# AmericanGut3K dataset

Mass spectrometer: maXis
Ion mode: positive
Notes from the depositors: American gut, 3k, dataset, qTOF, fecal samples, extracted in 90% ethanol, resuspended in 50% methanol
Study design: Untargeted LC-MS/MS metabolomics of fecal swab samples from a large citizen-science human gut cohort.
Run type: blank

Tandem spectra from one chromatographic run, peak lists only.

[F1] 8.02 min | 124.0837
105.0674|6;124.0864|100

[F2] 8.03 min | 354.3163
77.0059|8;95.0219|5;99.0607|11;101.0425|7;103.0556|4;111.0648|4;117.0756|7;129.0692|7;133.0817|5;165.1225|4;313.2896|26;314.2944|5;331.3029|100;332.3053|23;354.3194|65

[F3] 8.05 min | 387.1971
95.0844|9;101.0574|12;107.0879|12;133.1002|10;140.0788|6;146.1066|12;147.1435|6;151.1245|8;151.1490|6;205.1947|9;207.2051|6;212.2313|10;223.0751|10;276.3120|15;281.0300|7;283.1532|7;284.3458|8;328.1664|7;339.3551|12;385.2221|9;385.2571|23;385.3152|9;387.1948|100

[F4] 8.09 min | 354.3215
75.0260|9;77.0066|5;99.0623|9;101.0398|9;101.0603|4;131.0880|9;143.0875|6;295.2814|10;313.2926|40;314.3012|7;331.3013|100;332.3052|18;338.3312|4;354.3205|52

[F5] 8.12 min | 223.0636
93.0700|10;129.0246|12;137.9615|8;138.9693|12;151.9633|8;152.1497|10;156.9801|23;158.9712|8;165.0619|8;165.9747|6;177.9479|8;191.0010|39;194.9980|7;196.9742|10;205.1974|12;207.0321|80;207.1240|12;208.0346|28;209.0238|24;210.0162|11;223.0619|100

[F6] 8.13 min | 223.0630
138.9709|29;141.9335|41;151.9631|11;155.9759|11;156.9859|8;159.9495|10;168.0622|14;169.9376|19;171.9669|13;182.9602|26;190.0193|11;191.0027|27;192.0047|8;195.9653|16;200.9690|42;205.0398|12;207.0325|100;208.0294|14;209.0134|48;223.0617|60

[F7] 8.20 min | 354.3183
75.0260|15;77.0049|29;78.0058|5;85.0450|10;85.1011|13;93.0401|5;97.0475|5;99.0609|14;111.0604|6;113.0782|32;115.0586|10;117.0758|5;132.0834|6;145.1080|11;146.1160|8;147.0855|11;161.0980|7;165.9766|5;295.2787|23;296.2585|6;311.2732|6;313.2928|25;314.2968|20;319.2960|6;331.3041|100;332.2997|32;338.3338|10;354.3180|60

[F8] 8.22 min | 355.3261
75.0254|14;77.0065|12;78.9735|12;81.0709|14;83.0813|5;101.0451|6;113.0765|11;117.0693|8;127.0939|6;129.0727|6;131.0875|12;140.1562|6;147.0855|6;155.1250|7;241.8307|5;245.1772|6;272.8797|5;285.0163|5;296.2540|5;296.2849|12;313.2327|8;313.2950|32;314.2890|7;331.2616|6;331.3011|100;332.3004|22;349.3126|8;353.2891|8

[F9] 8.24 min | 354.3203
75.0254|11;77.0062|9;99.0627|14;101.0408|5;113.0753|8;115.0750|4;117.0699|13;127.0937|4;129.0719|7;131.0835|7;147.0882|10;283.1859|4;295.2884|7;297.2901|5;313.2970|25;314.2953|6;331.3026|100;332.3102|22;354.3190|45

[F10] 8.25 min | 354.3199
75.0277|8;77.0063|7;79.0213|4;85.0998|4;95.0159|5;97.0516|6;99.0625|6;111.0638|5;113.0767|10;117.0700|4;127.0917|5;129.0726|10;131.0866|10;132.0926|5;145.1036|7;147.0830|8;295.2761|8;296.2826|7;313.2932|23;314.2953|9;331.3022|100;332.3028|30;338.3470|4;354.3188|40

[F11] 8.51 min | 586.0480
89.0560|5;101.0630|7;124.0929|7;133.0847|7;175.1328|7;203.9836|6;210.9225|6;228.9058|6;241.9419|6;243.9362|8;245.9395|6;270.9322|6;286.9340|6;287.9382|5;292.9751|6;298.3063|7;323.9460|8;325.9076|6;351.0107|7;393.9418|6;401.2869|6;475.2842|5;476.0108|11;478.9691|7;558.0149|51;559.0131|11;584.4263|6;586.0463|100

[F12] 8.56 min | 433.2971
83.0878|7;119.0854|8;125.1266|6;133.0597|8;157.1212|11;178.9992|13;180.9791|7;181.9811|7;183.0987|9;194.9915|16;197.0156|7;198.0087|5;199.0011|9;212.1034|6;213.0079|20;214.0040|5;235.1400|7;267.0894|7;269.0717|8;280.1108|7;282.1092|8;317.1942|7;370.8060|7;386.7777|5;430.2883|8;431.2213|7;431.2667|5;433.2987|100

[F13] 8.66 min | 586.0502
87.0430|11;105.0711|12;117.0993|12;121.1031|10;127.1505|12;168.0031|9;182.9714|10;204.1569|10;209.9102|10;224.9753|12;246.9829|10;269.9410|16;313.1930|14;329.9549|16;344.1931|9;349.0241|12;381.1371|9;396.9131|10;433.9780|10;455.9907|10;475.9978|13;494.0090|9;526.5222|12;558.0150|100;559.0166|11;582.8569|36;583.3874|12;583.5295|9

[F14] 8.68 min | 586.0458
87.0423|15;97.0665|5;117.0906|6;125.9909|5;137.1045|5;145.0140|6;162.9605|5;175.1383|6;222.9670|7;228.9146|6;245.9402|7;269.9951|7;285.9510|6;334.2345|6;392.9926|5;393.9695|17;413.9733|8;414.9626|8;455.9869|9;475.9960|12;495.9999|6;557.1077|5;558.0141|69;559.0073|7;582.8581|6;583.3731|8;583.9016|8;586.0443|100

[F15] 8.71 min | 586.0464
110.0079|6;117.0893|7;118.0931|4;139.1113|4;146.1094|4;159.0570|4;200.1672|5;204.1312|4;245.9352|5;258.1718|5;271.9601|4;277.2019|6;281.9702|5;287.9473|7;331.9559|7;343.0128|5;349.9662|5;352.9390|7;393.9679|14;413.9756|12;433.9863|5;455.9876|6;475.9922|15;558.0124|77;559.0172|5;583.2833|5;583.3536|5;586.0467|100

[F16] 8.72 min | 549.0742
87.0480|6;99.0806|8;101.0956|12;114.0848|6;115.0801|13;117.0894|100;118.0961|8;119.0949|5;137.1053|9;146.1127|16;157.1209|7;175.1336|100;175.2130|6;177.1413|5;186.1216|5;204.1542|15;206.1295|6;215.1504|9;232.1127|6;233.1140|5;233.1734|32;234.1741|8;282.2814|14;291.2150|9;295.2730|8;298.3537|6;349.2473|5;542.3979|6

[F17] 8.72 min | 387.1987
117.0913|7;117.9567|11;163.9890|10;219.1141|10;230.0183|9;262.7943|8;295.1818|8;338.3322|7;339.3470|8;342.1911|7;361.8178|8;371.2463|6;385.1724|8;385.2533|44;385.2950|8;385.3517|22;387.1959|100

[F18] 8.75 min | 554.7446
81.0292|43;87.0249|8;99.0768|7;108.0851|17;115.0728|32;117.0900|100;137.1068|16;146.1120|9;157.0966|11;175.1326|70;186.1236|35;200.1214|7;233.1777|37;244.1678|14;273.1828|12;291.2133|28;296.2623|12;312.2509|9;349.2619|7;360.2331|7;372.2423|10;389.2495|12;429.2806|9;447.2883|11;534.8496|11;551.5148|7;552.5270|15;552.6102|8

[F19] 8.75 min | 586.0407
87.0439|7;137.1110|5;151.9439|6;159.1000|5;185.1162|11;191.9585|5;195.9056|5;205.9930|6;206.9283|7;228.9110|10;244.9245|5;245.9453|5;247.1407|5;250.9220|5;265.9468|11;311.9446|8;329.1695|5;349.9670|7;411.9813|6;455.9903|12;476.0038|7;522.5925|5;538.0183|6;558.0127|42;559.0444|5;560.0266|6;584.4362|7;586.0477|100

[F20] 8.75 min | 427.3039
86.0590|7;183.1222|7;186.1267|6;265.2551|7;268.2267|5;290.9134|4;305.0773|5;311.2397|6;319.2958|5;343.8023|5;344.7953|5;348.0659|7;355.2308|5;371.2983|6;374.3123|4;403.3508|5;408.3520|6;425.2955|4;425.4890|4;427.3041|100

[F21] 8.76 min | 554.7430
79.0626|9;81.0308|48;87.0419|15;99.0781|29;102.0645|9;115.0751|16;117.0922|100;118.0962|13;145.0670|12;157.1044|20;175.1345|66;186.1222|22;201.8063|10;215.1505|22;225.1773|8;233.1725|31;235.1613|10;244.1652|31;283.2837|9;291.2138|31;371.2520|11;389.2493|17;417.0905|9;429.2834|12;447.2948|13;487.3246|9;503.3228|10;551.5157|12

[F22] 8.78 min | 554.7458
81.0309|29;99.0796|6;101.0972|8;115.0775|19;117.0602|6;117.0900|100;146.1132|12;157.1028|21;158.1046|8;175.1347|43;186.1251|37;215.1454|25;233.1704|35;244.1659|17;255.1590|9;271.1500|6;273.1891|9;281.2901|10;282.2815|12;283.2834|10;292.2196|6;313.1981|8;349.2614|6;389.2411|7;487.3279|11;505.3224|6;551.5104|10;552.5290|9

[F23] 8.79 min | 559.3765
81.0306|52;87.0407|7;99.0771|8;108.0848|6;117.0903|100;146.1130|7;157.1177|6;160.0963|6;163.1114|6;175.1319|33;176.1375|5;185.1167|7;186.0612|9;186.1251|42;204.1510|11;215.1467|31;221.0774|6;233.1709|16;244.1647|8;273.1906|15;291.2188|6;298.8732|8;314.2014|8;397.7795|6;407.2937|7;426.3441|6;505.3334|8;559.3792|46

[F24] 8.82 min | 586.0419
87.0405|6;117.0929|8;159.1356|6;175.1324|11;185.1180|8;204.9753|8;215.1045|8;245.9341|14;268.9226|9;272.1851|7;272.9429|6;290.0013|6;319.1127|6;347.9685|7;349.9670|16;352.9425|7;391.9722|6;393.9691|7;455.9921|8;465.7542|6;475.9814|7;536.4486|6;557.9578|7;558.0151|62;558.5847|7;559.0104|16;582.8767|8;586.0452|100

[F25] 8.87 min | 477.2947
87.0355|7;98.9846|13;115.0775|7;123.1162|7;193.1216|7;212.9637|8;253.0410|26;267.1746|9;290.2655|7;307.1084|13;309.1066|25;363.1185|8;363.1824|9;364.8738|7;365.1670|72;366.1613|8;369.7110|8;375.2955|7;402.7501|7;419.2302|15;421.2291|100;423.2490|15;457.7231|7;474.2644|8;475.1542|7;475.2951|7;475.3722|8;477.2939|20

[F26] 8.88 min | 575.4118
81.0313|20;83.0219|10;87.0422|8;99.0787|14;117.0902|100;158.1254|7;164.9865|12;175.1333|67;185.1139|8;186.1233|16;212.9182|8;215.1500|22;224.9317|12;233.1819|12;270.7064|10;282.0769|8;291.2165|12;389.2725|8;405.1823|11;487.3326|8;505.3337|8;533.3709|10;545.3585|11;562.3609|13;572.0302|29;573.3597|23;573.4926|18;575.4170|42

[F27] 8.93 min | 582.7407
83.0838|15;102.0649|20;117.0927|73;161.1151|14;175.1355|65;209.1336|16;215.1450|25;216.1480|15;227.9290|19;235.1661|22;244.8206|15;251.9613|15;279.2761|15;280.2641|100;282.2788|96;299.2923|20;313.7077|17;331.1910|15;331.9541|16;413.9770|25;465.3505|16;475.9921|17;503.3132|26;535.5137|32;535.5656|19;554.3987|15;558.0132|73;559.0193|16

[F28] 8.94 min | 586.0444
81.0329|14;117.0538|6;117.0928|17;125.0307|8;146.1151|6;186.1234|6;210.9228|6;227.9232|11;228.8187|8;228.9104|6;245.9340|6;246.9185|8;248.1630|6;255.1561|8;302.2094|9;380.7434|6;393.9623|8;411.9673|6;413.9776|8;430.2342|6;447.2970|10;455.9883|9;467.8131|8;478.0188|6;493.9956|7;558.0193|72;583.8738|8;586.0480|100

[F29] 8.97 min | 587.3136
81.0288|11;87.0447|13;117.0943|7;125.9903|8;175.1255|7;205.9279|7;212.8991|9;217.1471|7;233.1771|12;245.9348|11;274.9406|7;284.8121|9;288.9440|8;291.2131|12;371.9688|8;393.9783|7;414.9805|8;455.9767|17;475.1953|11;475.9935|14;531.2537|27;538.0048|12;558.0155|100;560.0381|8;584.3885|9;585.0775|11;585.4372|7;587.3107|24

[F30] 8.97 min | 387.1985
79.0527|7;97.0952|5;99.0797|6;117.0898|6;133.0509|5;139.0620|12;140.8487|4;163.1473|6;165.1250|8;169.0869|8;218.8967|5;223.0319|4;225.0450|6;241.2308|7;265.1510|5;267.1013|6;283.1514|7;283.2511|4;284.9341|6;299.0659|6;341.1119|5;341.1954|15;342.1895|12;385.1919|4;385.2563|22;385.3184|7;387.1985|100

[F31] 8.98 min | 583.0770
81.0310|47;87.0452|18;99.0803|15;101.0930|16;117.0920|100;157.1029|15;175.1330|59;186.1239|33;215.1409|25;233.1725|37;244.1671|31;247.8296|18;248.1679|15;273.1768|25;282.2808|35;283.2788|21;299.3137|15;302.2054|39;308.2898|23;325.2877|24;331.2202|18;371.2335|18;438.8089|21;535.5118|22;558.0139|47;563.5534|18;580.5460|38;581.5273|21

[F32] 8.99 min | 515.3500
87.0423|6;99.0798|6;279.7970|5;283.2570|6;292.2184|5;309.8114|7;331.1069|7;381.3546|4;399.7895|5;472.7078|5;487.2981|23;496.0948|10;496.4068|6;501.2796|8;512.1989|5;513.3550|6;513.5242|5;515.3577|100

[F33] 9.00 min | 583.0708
81.0313|62;101.0577|15;115.0735|18;117.0899|49;133.0880|28;157.1219|15;175.1322|50;186.1251|30;206.9740|24;215.1455|43;233.1734|26;244.1613|37;247.8264|17;273.1876|42;282.2791|38;299.3051|21;302.2087|16;324.2950|22;325.3124|17;331.9502|20;409.7670|15;413.9778|25;475.9923|25;487.8360|15;535.5228|22;558.0186|100;563.5427|21;581.5638|23

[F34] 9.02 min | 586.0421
81.0308|9;101.0621|5;117.0922|15;118.0936|5;157.1212|5;175.1338|16;186.1258|8;206.1418|5;215.1439|8;227.9209|5;233.1708|7;244.1658|6;245.9361|6;273.1826|6;287.9545|6;329.9643|7;371.2333|5;389.2451|7;408.2695|6;409.7743|6;413.9834|10;429.2857|5;447.3042|5;455.9886|6;558.0132|55;559.0363|6;583.3900|5;586.0491|100

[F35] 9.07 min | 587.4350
99.0801|14;101.0945|12;108.0868|8;115.0767|14;117.0903|82;137.1050|12;146.1165|19;149.1102|8;175.1324|100;193.0864|7;204.1517|28;227.9276|14;233.1746|70;262.1982|12;291.2130|10;311.9474|12;331.9550|14;332.9351|13;363.0588|8;419.1241|10;455.9823|7;475.1865|9;475.9646|8;475.9971|13;531.2541|15;558.0169|76;559.0171|18;584.3931|8

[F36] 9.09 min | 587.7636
109.0907|6;117.0906|71;118.0929|7;146.1115|30;175.1312|65;176.1354|8;177.1525|9;233.1728|45;234.1820|8;247.9322|7;267.9400|11;269.9376|8;274.0116|6;291.2190|9;309.9505|7;349.2585|15;371.9740|7;393.9695|14;407.2976|10;413.9740|7;420.9474|6;456.9761|7;475.9931|6;495.9962|8;558.0167|74;559.0147|10;585.4461|9;586.0443|100

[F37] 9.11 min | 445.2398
85.1065|11;95.0859|7;140.0457|7;150.0857|9;163.9064|4;167.0738|6;167.1090|5;205.2035|8;225.1049|6;288.0915|6;318.1049|4;342.1987|6;359.0264|6;399.2381|10;427.3602|10;429.0833|11;443.2713|10;443.3387|39;443.4187|5;445.2394|100

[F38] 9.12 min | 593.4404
81.0313|22;87.0439|6;99.0801|16;100.0843|6;101.0978|10;108.0854|19;115.0766|6;117.0899|100;157.1037|16;175.1327|63;176.1393|8;186.1236|49;195.1478|7;215.1473|27;233.1757|47;244.1637|9;260.1791|8;273.1888|18;273.6961|6;291.2139|16;310.3119|21;327.3343|6;331.2326|7;349.2590|6;375.9503|7;387.2419|10;590.0717|10;590.3999|12

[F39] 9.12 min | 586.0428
81.0305|5;87.0464|10;108.0862|8;115.0750|11;117.0898|80;137.1063|10;146.1100|15;157.1203|4;175.1053|4;175.1321|100;176.1331|7;204.1562|25;215.1619|7;233.1736|24;286.8698|4;287.9350|5;291.2201|8;310.0021|4;329.9650|4;331.9579|8;349.2565|9;407.3127|5;475.9937|9;494.0101|4;558.0188|33;559.0155|7;582.8632|4;586.0471|54

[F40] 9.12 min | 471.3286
99.0841|5;113.0580|5;133.0827|4;159.0319|7;160.1097|5;209.1141|4;240.8801|6;251.0451|4;283.2399|4;291.2670|4;309.1402|6;350.7642|3;359.1182|4;410.2898|5;422.7810|4;468.3308|4;468.4290|3;469.4203|3;471.3309|100

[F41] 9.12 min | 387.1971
87.0412|5;97.0641|13;207.2079|3;212.8629|5;223.2113|4;281.0340|3;287.1587|7;296.1045|4;297.2845|5;338.3412|4;339.3484|7;340.0163|5;341.1956|7;355.0692|3;367.3432|5;385.2082|3;385.2606|30;385.3529|4;387.1956|100

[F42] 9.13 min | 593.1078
81.0320|14;87.0453|9;99.0800|13;101.0960|12;108.0844|8;115.0757|8;117.0908|100;118.0941|8;146.1125|8;157.1057|6;166.1316|5;175.1333|67;176.1348|8;186.1229|35;197.1167|5;204.1556|13;215.1454|20;233.1748|36;244.1660|16;273.1926|8;279.1946|6;291.2189|16;302.2071|7;310.3098|13;313.1999|8;331.2281|9;429.2825|7;590.3932|5

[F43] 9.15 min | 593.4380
81.0321|20;87.0462|11;99.0786|9;108.0859|11;115.0751|17;117.0910|100;137.1044|10;146.1138|15;157.1034|4;157.1241|7;166.1248|9;175.1318|82;176.1349|10;186.1249|38;204.1529|13;215.1470|32;233.1738|37;234.1771|8;244.1669|18;259.8542|8;273.1859|13;291.2151|32;292.2220|5;302.2091|11;310.3122|7;320.2407|4;590.7342|4

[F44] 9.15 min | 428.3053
97.0989|34;127.9774|25;142.9410|21;149.0457|20;165.0919|40;189.1233|20;190.8982|26;233.1764|23;249.1316|23;267.9240|26;277.3032|30;301.0967|19;324.8336|36;336.3239|19;353.2912|18;381.8218|17;428.3031|100

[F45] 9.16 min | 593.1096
81.0315|29;87.0417|13;99.0796|15;101.0944|9;108.0872|18;115.0741|18;117.0905|100;146.1098|10;157.1045|9;157.1249|14;175.1329|83;186.1252|71;195.8051|9;204.1540|18;215.1462|29;233.1759|50;234.1745|9;244.1640|32;262.1945|12;273.1857|20;291.2147|22;292.2232|7;309.2265|7;310.3073|13;371.2391|7;389.2478|10;447.2938|11;590.0598|7

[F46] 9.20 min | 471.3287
123.1130|8;160.9122|5;163.1469|4;175.0750|5;183.1161|5;206.1412|5;214.1574|4;228.1337|6;232.1252|4;240.1525|11;285.1571|5;300.0452|5;303.1903|5;319.1866|7;364.2391|9;369.2383|6;381.1856|6;383.7154|5;414.2718|4;425.1096|6;425.3094|10;451.3844|6;468.4370|13;469.3163|7;469.8268|4;471.3275|100

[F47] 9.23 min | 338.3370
83.0863|74;111.0823|40;111.1169|37;113.0951|34;117.9547|46;139.1459|55;142.1247|40;153.1299|66;165.1629|31;185.1645|28;196.8944|55;204.1797|29;209.1905|52;212.2031|37;233.2231|38;237.1477|28;254.2510|34;268.2639|29;321.3151|100;322.3108|32

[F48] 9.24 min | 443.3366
101.1000|27;115.0803|19;117.0900|21;140.0415|13;149.0250|11;162.9091|17;167.0421|19;179.1816|11;180.9129|10;218.1163|20;221.9844|15;233.1751|10;240.1712|12;245.1117|14;343.1895|19;399.2221|14;403.3645|19;424.9073|12;441.3177|9;441.3709|30;443.3406|100

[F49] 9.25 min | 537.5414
87.0443|19;88.0468|5;117.0906|11;118.0846|5;175.1376|11;184.2189|5;206.1387|6;225.9617|5;250.2515|11;253.2660|5;259.2092|6;265.2139|6;265.2684|5;268.9978|5;274.7984|5;282.2771|100;283.0382|6;283.2827|22;284.2944|9;286.0202|8;299.3104|30;307.1052|5;313.2563|7;325.7922|6;491.0728|5;505.5169|5;535.3134|5;537.5337|66

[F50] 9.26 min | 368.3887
128.1406|6;129.0690|5;153.0539|8;171.1344|5;183.1946|11;184.1682|9;185.1760|8;223.1272|7;227.1262|6;251.1915|6;260.0369|6;262.2233|7;267.0038|5;268.9769|8;274.8668|7;299.9393|9;308.1598|7;311.2026|5;312.3247|8;312.7393|9;320.1454|6;328.0477|6;349.3229|17;350.3170|5;355.0608|14;366.1977|6;368.3911|100

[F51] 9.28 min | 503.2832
87.0436|7;115.0513|11;117.0635|4;153.0836|7;191.9065|6;256.2594|5;265.9564|5;273.2221|6;297.9402|4;328.2297|6;333.1685|7;334.3109|6;335.2244|5;337.1082|6;357.2851|4;421.2128|6;446.1724|5;449.2638|5;455.3288|6;459.2798|6;484.3772|8;494.8642|4;499.0032|5;500.2262|5;500.3586|6;501.3373|21;501.4807|5;503.2790|100
